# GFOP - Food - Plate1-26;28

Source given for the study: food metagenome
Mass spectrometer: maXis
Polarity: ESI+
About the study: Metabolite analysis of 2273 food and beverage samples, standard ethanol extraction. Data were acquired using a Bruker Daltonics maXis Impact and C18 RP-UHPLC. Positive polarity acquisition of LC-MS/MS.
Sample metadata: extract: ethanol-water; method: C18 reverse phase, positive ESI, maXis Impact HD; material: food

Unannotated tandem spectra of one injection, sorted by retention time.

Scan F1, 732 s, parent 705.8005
strong (>30%): 641.510 705.798
medium (5-30%): 642.516 690.131 690.465
weak (<5%): 423.271

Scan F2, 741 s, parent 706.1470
strong (>30%): 706.146
weak (<5%): 439.377

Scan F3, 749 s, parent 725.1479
strong (>30%): 725.147
medium (5-30%): 661.533 685.432 686.434 706.492 709.481
weak (<5%): 706.828 710.146 722.482

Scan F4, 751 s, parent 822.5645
strong (>30%): 822.566
medium (5-30%): 802.885 803.222 803.554
weak (<5%): 380.251 467.310 554.375 687.563 803.896 804.224

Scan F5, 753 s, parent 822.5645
strong (>30%): 822.567
medium (5-30%): 802.893 803.220
weak (<5%): 409.274 438.285 505.331 525.342 795.544 803.555 803.886

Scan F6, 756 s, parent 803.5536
strong (>30%): 803.554
medium (5-30%): 146.982 597.492 619.470 620.466 743.470 800.490
weak (<5%): 186.122 389.257 554.370 583.898 598.489 623.497 744.464 747.496 799.482 801.496 801.640

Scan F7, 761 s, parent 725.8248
strong (>30%): 725.829
medium (5-30%): 617.512 685.434
weak (<5%): 148.996

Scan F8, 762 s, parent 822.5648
strong (>30%): 822.566
weak (<5%): 117.094 175.133 313.199 380.250 389.252 409.271 409.757 438.293 467.301 467.814 496.336 496.828 525.346 554.371 583.895 612.414 795.538

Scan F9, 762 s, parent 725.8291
strong (>30%): 725.829
medium (5-30%): 685.441
weak (<5%): 686.442 723.614

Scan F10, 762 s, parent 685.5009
strong (>30%): 617.510 618.515
medium (5-30%): 619.507
weak (<5%): 683.437

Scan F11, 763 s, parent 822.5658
strong (>30%): 822.566
weak (<5%): 175.131 409.263 409.768 438.282 438.789 447.294 467.305 467.814 496.319 496.829 525.353 554.370 554.880 563.377 612.922 617.520 795.530

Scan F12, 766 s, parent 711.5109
strong (>30%): 643.527 644.530
medium (5-30%): 90.976 645.539

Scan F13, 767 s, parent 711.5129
strong (>30%): 643.528 644.532
medium (5-30%): 645.538
weak (<5%): 645.493

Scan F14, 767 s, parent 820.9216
strong (>30%): 117.090 380.248 409.265 438.292 447.292 467.812 496.325 525.353 554.371 554.879 583.396 612.415
medium (5-30%): 389.259 467.310 525.846 583.888 737.493 795.554

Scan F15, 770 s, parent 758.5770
strong (>30%): 184.073
medium (5-30%): 185.075 755.455 756.485 756.990 758.568
weak (<5%): 457.237 690.606

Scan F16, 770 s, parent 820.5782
strong (>30%): 175.136 409.268 409.771 438.289 467.305 496.332 496.830 525.349 525.848 554.369 554.875 612.403 641.435
medium (5-30%): 117.089 380.245 583.396 583.896 737.490

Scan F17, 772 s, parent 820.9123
strong (>30%): 244.167 351.227 380.245 409.266 438.285 467.306 467.815 496.326 496.830 505.335 525.353 525.846 554.373 554.890 583.388 795.544
medium (5-30%): 157.103 389.257
